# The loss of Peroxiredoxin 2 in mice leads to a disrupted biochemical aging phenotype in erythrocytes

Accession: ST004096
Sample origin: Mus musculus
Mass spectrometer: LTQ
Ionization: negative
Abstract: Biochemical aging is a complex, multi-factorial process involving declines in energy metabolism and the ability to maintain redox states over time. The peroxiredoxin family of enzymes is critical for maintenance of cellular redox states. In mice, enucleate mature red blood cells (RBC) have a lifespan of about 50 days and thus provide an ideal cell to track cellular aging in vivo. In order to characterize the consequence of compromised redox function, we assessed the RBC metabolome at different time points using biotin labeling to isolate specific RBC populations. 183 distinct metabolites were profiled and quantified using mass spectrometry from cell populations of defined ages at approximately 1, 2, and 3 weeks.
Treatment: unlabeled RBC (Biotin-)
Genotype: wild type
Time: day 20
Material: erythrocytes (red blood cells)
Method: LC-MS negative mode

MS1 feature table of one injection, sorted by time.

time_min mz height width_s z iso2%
0.69 558.7 1.4e4 4 - -
0.69 761.4 1.4e4 3 - -
0.69 542.7 1.4e4 6 - -
0.69 763.3 1.3e4 3 1 -
0.69 551.5 1.3e4 5 - -
0.69 625.9 1.3e4 3 - -
0.69 732.8 1.2e4 4 - -
0.69 571.1 1.2e4 5 - -
0.69 890.6 1.2e4 5 - -
0.69 795.9 1.2e4 5 - -
0.69 729.5 1.1e4 3 - -
0.69 262.9 1.1e4 5 - -
0.69 626.9 1.1e4 2 - -
0.69 809.3 1.0e4 4 - -
0.69 812.4 1.0e4 4 - -
0.69 481.0 9.2e3 4 - -
0.70 907.3 1.5e4 5 - -
0.70 581.8 1.5e4 5 - -
0.70 761.9 1.5e4 3 - -
0.70 522.9 1.4e4 5 - -
0.70 634.8 1.4e4 3 - -
0.70 743.1 1.4e4 3 - -
0.70 686.3 1.4e4 5 - -
0.70 701.0 1.4e4 3 - -
0.70 574.5 1.4e4 2 - -
0.70 704.6 1.3e4 5 - -
0.70 531.7 1.2e4 5 - -
0.70 397.8 1.1e4 5 - -
0.70 709.8 1.1e4 5 - -
0.70 529.0 1.1e4 5 - -
0.70 825.2 1.1e4 4 - -
0.70 871.5 1.0e4 5 - -
0.70 561.0 1.0e4 2 - -
0.70 813.1 1.0e4 3 - -
0.70 897.3 9.6e3 3 - -
0.70 765.4 8.7e3 4 - -
0.70 942.7 7.2e3 4 - -
0.71 837.0 1.5e4 4 - -
0.71 885.5 1.4e4 5 - -
0.71 772.6 1.4e4 3 - -
0.71 543.7 1.4e4 4 - -
0.71 624.1 1.4e4 3 - -
0.71 756.3 1.4e4 5 - -
0.71 586.6 1.4e4 5 - -
0.71 731.9 1.4e4 5 - -
0.71 584.9 1.4e4 5 - -
0.71 856.2 1.3e4 4 - -
0.71 728.6 1.3e4 3 - -
0.71 872.2 1.2e4 3 - -
0.71 781.2 1.2e4 3 - -
0.71 770.6 1.2e4 3 - -
0.71 622.0 1.2e4 3 - -
0.71 742.1 1.2e4 3 - -
0.71 845.8 1.2e4 2 - -
0.71 580.8 1.2e4 3 - -
0.71 698.8 1.2e4 4 - -
0.71 810.5 1.1e4 3 - -
0.71 852.6 9.8e3 3 - -
0.71 714.1 9.8e3 3 - -
0.71 938.1 9.8e3 4 - -
0.71 788.1 8.8e3 3 - -
0.71 878.9 7.8e3 4 - -
0.72 736.2 1.5e4 3 - -
0.72 627.2 1.4e4 1 - -
0.72 533.5 1.4e4 4 - -
0.72 758.4 1.4e4 5 - -
0.72 849.6 1.3e4 3 - -
0.72 762.5 1.2e4 3 - -
0.72 482.9 1.2e4 3 - -
0.72 743.5 1.2e4 2 - -
0.72 745.6 1.2e4 4 - -
0.72 830.6 1.2e4 3 - -
0.72 351.5 1.2e4 5 - -
0.72 375.1 1.1e4 2 - -
0.72 740.5 1.1e4 5 - -
0.72 521.3 1.1e4 3 - -
0.72 388.1 1.0e4 2 - -
0.72 337.8 7.5e3 2 - -
0.72 360.1 1.5e4 2 - -
0.72 384.6 1.5e4 4 - -
0.72 568.7 1.5e4 5 - -
0.72 768.7 1.4e4 4 - -
0.72 585.6 1.4e4 5 - -
0.72 388.8 1.4e4 3 - -
0.72 773.5 1.4e4 5 - -
0.72 814.5 1.3e4 5 - -
0.72 514.7 1.2e4 4 - -
0.72 476.8 1.2e4 5 - -
0.72 887.1 1.1e4 2 - -
0.72 660.4 9.9e3 2 - -
0.72 906.4 9.9e3 3 - -
0.72 331.4 9.8e3 3 - -
0.72 243.0 9.4e3 5 - -
0.72 444.0 8.8e3 2 - -
0.72 259.3 8.4e3 3 - -
0.72 623.0 8.0e3 3 - -
0.73 553.8 1.5e4 4 - -
0.73 536.9 1.4e4 1 - -
0.73 691.6 1.1e4 4 - -
0.73 502.7 1.1e4 2 - -
0.73 857.2 1.0e4 5 - -
0.73 778.8 9.8e3 2 - -
0.73 767.7 9.1e3 2 - -
0.74 530.8 8.5e3 2 - -
0.74 138.2 6.2e3 4 - -
0.74 508.7 5.0e3 2 - -
0.74 117.2 1.3e4 15 - -
0.75 257.0 9.1e3 3 - -
0.76 381.7 5.2e3 2 - -
0.76 439.0 5.1e3 2 - -
0.76 339.1 4.3e3 3 - -
0.76 215.1 4.2e3 3 - -
0.76 405.9 1.8e3 2 - -
0.76 236.3 1.8e3 2 - -
0.76 154.1 1.1e4 3 - -
0.76 249.1 8.7e3 3 - -
0.76 214.1 5.6e3 3 - -
0.76 200.2 3.3e3 6 - -
0.76 235.0 2.9e3 1 - -
0.76 126.2 2.0e3 5 - -
0.76 239.1 1.5e3 3 - -
0.76 359.1 1.3e3 3 - -
0.77 377.1 7.9e3 3 1 -
0.77 317.1 7.4e3 2 - -
0.77 220.1 6.9e3 3 - -
0.77 341.9 5.8e3 3 - -
0.77 391.2 5.0e3 3 - -
0.77 140.2 4.1e3 7 - -
0.77 480.2 3.7e3 2 - -
0.77 191.1 2.9e3 4 - -
0.77 403.0 1.6e3 2 - -
0.78 401.0 6.0e3 3 - -
0.78 182.2 3.5e3 8 - -
0.79 114.2 8.1e3 3 - -
0.79 195.1 3.6e3 5 - -
0.79 192.0 3.0e3 5 - -
0.79 366.4 1.5e3 4 - -
0.79 207.2 6.6e3 5 - -
0.79 142.2 2.7e3 8 - -
0.79 194.2 2.2e3 4 - -
0.80 207.0 5.7e3 3 - -
0.81 279.3 4.2e3 5 - -
0.81 363.9 3.2e3 4 - -
0.81 300.9 2.8e3 3 - -
0.81 267.2 2.4e3 9 - -
0.82 264.0 4.4e3 4 - -
0.82 266.1 2.2e3 4 - -
0.82 278.2 2.2e3 4 - -
0.82 411.6 1.8e3 2 - -
0.82 194.0 1.7e3 17 - -
0.82 342.3 1.6e3 2 - -
0.82 273.8 1.5e4 3 1 28
0.82 457.1 1.1e4 2 1 -
0.82 230.1 1.0e4 4 - -
0.82 244.1 5.7e3 4 - -
0.82 260.1 4.1e3 3 - -
0.82 242.5 2.7e3 4 - -
0.82 156.2 2.2e3 13 - -
0.82 329.9 2.2e3 4 - -
0.82 220.2 1.8e3 5 - -
0.82 325.8 1.8e3 4 - -
0.82 473.3 1.6e3 3 - -
0.82 494.9 1.5e3 3 1 -
0.82 479.1 1.3e3 2 - -
0.83 311.9 1.4e4 3 1 10
0.83 175.0 1.2e4 3 - -
0.83 414.9 1.7e3 3 - -
0.84 365.4 1.4e3 4 - -
0.85 360.1 3.3e3 2 - -
0.86 216.1 2.0e3 9 - -
0.86 524.3 1.5e3 2 - -
0.87 282.3 2.3e3 18 - -
0.88 280.4 1.3e3 7 - -
0.88 321.3 1.3e3 2 - -
0.88 288.1 7.4e3 2 1 -
0.88 643.1 3.1e3 3 1 23
0.88 326.4 1.3e3 6 - -
0.88 558.1 1.3e3 3 - -
0.91 300.6 2.1e3 3 - -
0.91 242.3 1.6e3 8 - -
0.93 120.3 3.7e3 16 - -
0.93 296.2 1.3e3 9 - -
0.94 263.2 3.6e3 4 - -
0.94 338.7 1.4e3 4 - -
0.94 247.9 5.3e3 2 - -
0.94 202.0 3.2e3 3 - -
0.94 266.2 2.2e3 4 - -
0.94 543.7 2.0e3 5 1 -
0.95 196.1 3.4e3 4 - -
0.95 224.1 3.1e3 3 - -
0.95 804.2 2.4e3 2 - -
0.95 299.2 1.5e3 5 - -
0.95 347.8 1.5e3 4 - -
0.96 363.5 2.0e3 4 - -
0.97 330.5 1.4e3 6 - -
0.97 261.2 1.3e3 5 - -
0.97 144.3 4.2e3 6 - -
0.97 287.1 1.4e3 4 - -
0.98 531.0 1.3e3 3 - -
0.98 327.0 1.3e3 12 - -
0.99 127.1 1.3e4 4 - -
1.00 189.0 4.1e3 6 - -
1.01 160.3 3.3e3 4 - -
1.01 244.3 1.8e3 7 - -
1.02 434.1 1.6e3 5 - -
1.03 320.3 2.9e3 2 - -
1.03 246.1 1.6e3 5 - -
1.04 200.2 2.8e3 4 - -
1.05 224.1 3.1e3 3 - -
1.07 242.3 1.6e3 4 - -
1.10 251.0 2.1e3 4 - -
1.10 337.2 1.4e3 6 - -
1.11 167.1 6.7e3 4 - -
1.11 338.1 3.7e3 4 1 -
1.11 235.0 2.5e3 4 - -
1.11 156.2 2.1e3 14 - -
1.11 306.1 1.6e3 3 - -
1.11 333.5 1.3e3 4 - -
1.12 196.3 4.2e3 4 - -
1.12 325.1 4.0e3 3 1 -
1.12 160.2 2.5e3 19 - -
1.12 422.9 2.4e3 3 - -
1.12 341.1 2.3e3 3 - -
1.13 148.1 6.4e3 4 - -
1.13 246.9 2.0e3 6 - -
1.16 259.1 1.7e3 12 - -
1.18 326.9 1.5e3 4 - -
1.19 911.2 1.3e3 2 1 -
1.20 378.2 1.7e3 4 - -
1.21 181.1 5.8e3 2 - -
1.21 271.1 3.2e3 2 1 -
1.22 293.1 2.6e3 2 1 -
1.22 235.0 2.1e3 3 - -
1.22 309.1 1.5e3 2 - -
1.22 251.3 1.3e3 4 - -
1.23 566.1 2.4e3 3 - -
1.23 321.2 1.5e3 1 - -
1.25 290.0 1.3e3 2 - -
1.26 748.3 1.4e3 4 1 -
1.27 229.8 1.4e4 3 - -
1.27 326.1 2.7e3 2 - -
1.27 355.1 2.3e3 3 - -
1.27 236.1 2.1e3 2 - -
1.27 268.1 1.8e3 3 - -
1.27 359.1 1.5e3 3 - -
1.27 264.1 1.4e3 6 - -
1.29 252.0 1.8e3 4 - -
1.29 374.4 1.7e3 3 - -
1.30 696.3 1.5e3 1 - -
1.30 532.9 1.4e3 4 1 -
1.32 540.1 3.0e3 1 - -
1.32 683.9 2.7e3 3 1 -
1.32 694.3 2.1e3 2 - -
1.33 692.2 2.6e3 2 1 -
1.33 682.1 2.3e3 2 1 -
1.33 330.1 1.5e3 5 - -
1.33 350.3 1.3e3 5 - -
1.33 329.2 1.3e3 11 - -
1.33 350.0 1.6e3 3 - -
1.34 274.2 1.3e4 2 1 -
1.34 224.1 3.9e3 2 - -
1.34 460.9 1.7e3 3 - -
1.36 243.2 4.2e3 5 - -
1.36 309.2 2.5e3 2 - -
1.36 664.3 1.6e3 2 - -
1.36 250.4 1.4e3 5 - -
1.37 144.3 4.1e3 11 - -
1.37 278.2 3.6e3 3 - -
1.37 466.1 3.6e3 2 1 -
1.37 407.0 2.2e3 1 1 -
1.39 222.9 7.6e3 2 - -
1.39 397.8 1.6e3 2 - -
1.39 242.3 1.5e3 15 - -
1.39 670.0 3.4e3 1 1 11
1.39 436.9 3.0e3 2 1 -
1.39 252.4 1.4e3 3 - -
1.40 178.4 4.1e3 4 - -
1.40 222.3 1.8e3 14 - -
1.41 266.8 6.7e3 3 - -
1.41 194.1 5.2e3 3 - -
1.41 217.0 4.2e3 4 - -
1.41 289.2 3.5e3 2 1 -
1.41 376.1 2.9e3 1 - -
1.41 403.4 1.9e3 3 - -
1.42 130.2 9.3e3 2 - -
1.42 267.1 6.0e3 3 - -
1.42 402.3 2.8e3 2 - -
1.42 233.1 2.7e3 3 - -
1.42 266.3 2.1e3 5 - -
1.42 298.4 1.8e3 3 - -
1.42 316.5 2.4e3 6 - -
1.42 156.4 1.8e3 3 - -
1.43 270.1 2.9e3 3 - -
1.44 377.0 1.3e4 1 1 -
1.45 207.1 4.0e3 2 - -
1.45 261.0 1.8e3 5 - -
1.45 308.1 1.3e3 3 - -
1.45 244.6 3.0e3 4 - -
1.45 330.4 2.0e3 5 - -
1.45 328.7 1.8e3 4 - -
1.45 344.6 1.3e3 3 - -
1.47 238.1 1.5e3 4 - -
1.48 156.5 2.8e3 4 - -
1.49 300.3 1.4e3 3 - -
1.50 316.7 2.4e3 4 - -
1.50 293.2 1.4e3 3 - -
1.51 228.1 5.3e3 4 - -
1.51 351.0 1.5e3 4 - -
1.51 120.2 2.4e3 3 - -
1.51 311.3 1.6e3 8 - -
1.52 378.1 4.3e3 2 1 14
1.52 242.1 2.4e3 2 - -
1.52 244.2 1.9e3 23 - -
1.52 234.3 1.6e3 2 - -
1.53 240.1 1.6e3 2 - -
1.54 237.1 2.7e3 4 - -
1.54 363.1 2.6e3 3 - -
1.54 355.1 2.1e3 2 1 -
1.54 206.2 1.5e3 6 - -
1.54 808.0 1.5e3 3 - -
1.54 259.1 4.6e3 2 1 -
1.54 920.6 1.7e3 2 1 -
1.54 352.0 1.4e3 1 - -
1.56 353.2 2.9e3 2 - -
1.56 301.0 2.1e3 17 - -
1.58 174.1 1.5e3 3 - -
1.58 330.6 1.7e3 10 - -
1.59 410.1 2.5e3 3 1 -
1.59 328.1 1.5e3 2 - -
1.59 265.1 1.4e3 6 - -
1.59 286.8 1.3e3 8 - -
1.61 236.2 3.9e3 2 - -
1.62 420.2 2.2e3 3 - -
1.62 528.9 1.7e3 3 1 -
1.63 300.5 1.6e3 5 - -
1.64 156.4 3.3e3 7 - -
1.64 327.1 1.3e3 6 - -
1.66 662.1 2.4e3 2 - -
1.66 266.2 1.8e3 3 - -
1.67 132.3 5.8e3 17 - -
1.67 190.2 3.4e3 2 - -
1.67 178.3 4.4e3 5 - -
1.67 398.2 1.6e3 1 - -
1.68 381.1 1.6e3 2 1 -
1.70 251.1 5.0e3 2 - -
1.70 443.1 2.7e3 2 - -
1.70 444.3 1.8e3 2 - -
1.70 264.3 1.6e3 10 - -
1.70 261.1 1.6e3 14 - -
1.71 662.0 2.7e3 2 1 25
1.72 390.0 1.4e3 2 - -
1.73 383.2 3.0e3 2 1 -
1.73 235.1 1.3e3 5 - -
1.73 266.7 2.0e3 7 - -
1.73 420.7 1.5e3 2 - -
1.73 485.1 1.4e3 3 1 25
1.74 120.3 2.7e3 5 - -
1.75 530.1 2.0e3 2 - -
1.75 372.6 1.3e3 12 - -
1.76 397.2 2.8e3 1 1 -
1.76 288.0 1.4e3 3 - -
1.77 328.5 2.5e3 2 - -
1.77 250.7 1.7e3 4 - -
1.78 365.2 1.5e3 5 - -
1.79 434.3 7.7e3 2 - -
1.79 457.0 2.6e3 2 1 -
1.79 518.7 1.5e3 3 - -
1.79 472.9 1.4e3 4 - -
1.80 122.3 1.5e4 18 - -
1.80 144.4 4.4e3 9 - -
1.80 513.3 1.5e3 4 - -
1.81 372.9 1.7e3 6 - -
1.81 314.4 1.4e3 3 - -
1.83 329.2 2.5e3 5 - -
1.83 229.0 6.5e3 5 - -
1.83 244.9 3.4e3 17 - -
1.83 341.2 2.4e3 2 - -
1.83 328.8 2.1e3 4 - -
1.83 387.3 1.4e3 4 - -
1.84 192.2 2.2e3 2 - -
1.85 328.3 1.6e3 3 - -
1.87 570.2 1.8e3 2 1 -
1.88 323.9 2.2e3 2 - -
1.89 254.5 7.5e3 24 - -
1.89 314.2 1.4e3 2 - -
1.89 239.1 4.3e3 3 - -
1.89 480.8 2.9e3 3 - -
1.89 478.9 2.8e3 2 - -
1.89 268.1 2.7e3 4 - -
1.89 630.2 1.8e3 1 - -
1.89 480.1 1.7e3 2 - -
1.89 329.9 1.6e3 6 - -
1.90 233.9 1.1e4 2 1 -
1.90 233.2 8.5e3 2 - -
1.90 217.2 4.1e3 3 - -
1.90 208.2 3.1e3 2 - -
1.90 344.1 2.7e3 2 - -
1.90 267.3 2.6e3 5 - -
1.90 366.4 1.9e3 4 - -
1.90 359.1 1.9e3 3 - -
